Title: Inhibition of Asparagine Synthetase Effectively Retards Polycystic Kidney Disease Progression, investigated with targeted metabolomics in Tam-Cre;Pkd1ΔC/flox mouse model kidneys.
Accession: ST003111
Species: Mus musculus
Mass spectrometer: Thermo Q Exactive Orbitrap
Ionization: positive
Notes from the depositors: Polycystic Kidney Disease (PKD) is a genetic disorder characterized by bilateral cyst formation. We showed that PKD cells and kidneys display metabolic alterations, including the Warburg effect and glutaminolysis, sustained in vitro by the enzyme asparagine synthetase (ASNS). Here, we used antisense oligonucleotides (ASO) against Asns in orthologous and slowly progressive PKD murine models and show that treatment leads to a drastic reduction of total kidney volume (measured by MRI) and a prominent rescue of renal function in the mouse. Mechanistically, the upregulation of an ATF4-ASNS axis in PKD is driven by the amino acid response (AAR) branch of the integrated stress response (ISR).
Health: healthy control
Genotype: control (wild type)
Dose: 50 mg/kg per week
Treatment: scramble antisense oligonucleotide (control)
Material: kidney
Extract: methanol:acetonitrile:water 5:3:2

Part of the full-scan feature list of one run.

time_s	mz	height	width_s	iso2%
211	121.064	1.6e5	2	-
211	190.109	1.5e5	11	-
211	149.095	1.3e5	12	-
211	162.090	9.1e4	16	-
211	111.075	8.9e4	7	-
211	141.066	7.7e4	4	-
211	139.074	6.8e4	4	-
212	612.505	7.5e4	2	-
212	594.494	1.1e5	3	-
213	568.478	6.6e4	2	-
213	110.522	1.1e5	4	-
213	686.439	1.7e5	9	-
214	776.233	9.3e4	5	-
214	175.098	1.4e5	4	-
215	524.452	7.5e4	2	-
215	110.020	1.1e6	1	-
215	480.426	8.7e4	6	-
215	485.381	1.0e5	7	-
216	110.522	9.0e4	2	-
217	110.071	1.3e6	11	-
217	97.076	1.1e6	3	-
217	126.103	8.9e5	5	-
217	101.035	5.2e5	5	-
217	192.124	1.8e5	9	-
217	370.355	6.5e5	10	-
217	179.129	1.6e5	12	-
218	176.106	2.6e5	12	-
218	175.098	1.3e5	3	-
218	123.079	1.4e6	5	-
218	87.092	1.3e6	1	-
218	153.113	6.5e5	12	-
218	202.109	2.6e5	2	-
218	96.056	2.4e5	1	-
218	194.140	1.5e5	9	-
218	178.109	1.4e5	12	-
218	112.063	8.3e4	7	-
218	139.074	7.9e4	4	-
219	144.982	8.0e5	4	-
219	358.277	3.7e5	3	-
219	110.522	1.2e5	2	-
219	166.134	8.4e4	9	-
220	123.079	8.9e5	2	-
220	151.098	4.3e5	9	-
220	202.109	2.1e5	5	-
221	140.082	1.2e6	3	-
221	97.076	1.2e6	5	-
221	175.098	1.4e5	2	-
221	563.069	6.9e4	2	-
221	564.721	6.5e4	1	-
221	87.092	1.5e6	4	-
221	110.522	9.6e4	2	-
221	548.394	9.5e4	3	-
222	550.380	7.1e4	2	-
222	413.266	9.6e5	3	3
223	803.543	1.0e5	2	-
223	391.284	1.5e6	3	3
223	149.023	1.1e5	2	-
223	550.045	7.4e4	3	-
223	429.240	1.1e5	3	-
223	533.718	8.4e4	3	-
223	101.108	1.9e5	2	-
223	175.098	1.5e5	3	-
223	142.134	9.6e4	3	-
224	87.092	1.7e6	1	-
224	128.118	1.4e6	3	-
224	126.103	1.1e6	4	-
224	97.076	8.9e5	2	-
224	102.128	4.4e5	11	-
224	125.107	2.0e5	6	-
224	84.064	1.8e5	2	-
224	371.316	1.7e5	3	-
224	103.087	1.4e5	5	-
224	769.547	9.3e4	2	-
224	535.704	7.6e4	3	-
224	393.298	5.4e5	4	-
225	261.131	6.7e4	4	-
225	226.951	1.8e6	1	-
225	110.020	1.8e6	11	-
225	90.977	1.1e6	1	-
225	102.128	1.0e6	1	-
225	217.105	2.1e5	6	-
225	299.110	1.6e5	32	-
225	127.087	9.3e4	6	-
225	101.071	1.3e6	4	-
225	425.215	9.3e5	4	-
225	448.291	8.6e4	2	-
225	175.954	7.1e4	1	-
225	158.964	7.0e5	2	-
225	294.939	2.7e5	2	-
225	774.543	2.7e5	5	-
225	243.942	2.2e5	1	-
225	107.967	1.7e5	1	-
225	746.510	1.6e5	2	-
225	351.194	1.5e5	1	-
225	750.544	1.3e5	3	-
225	502.291	1.0e5	3	-
225	819.575	9.3e4	1	-
225	811.578	8.9e4	1	-
225	371.163	8.1e4	1	-
225	536.165	8.1e4	2	-
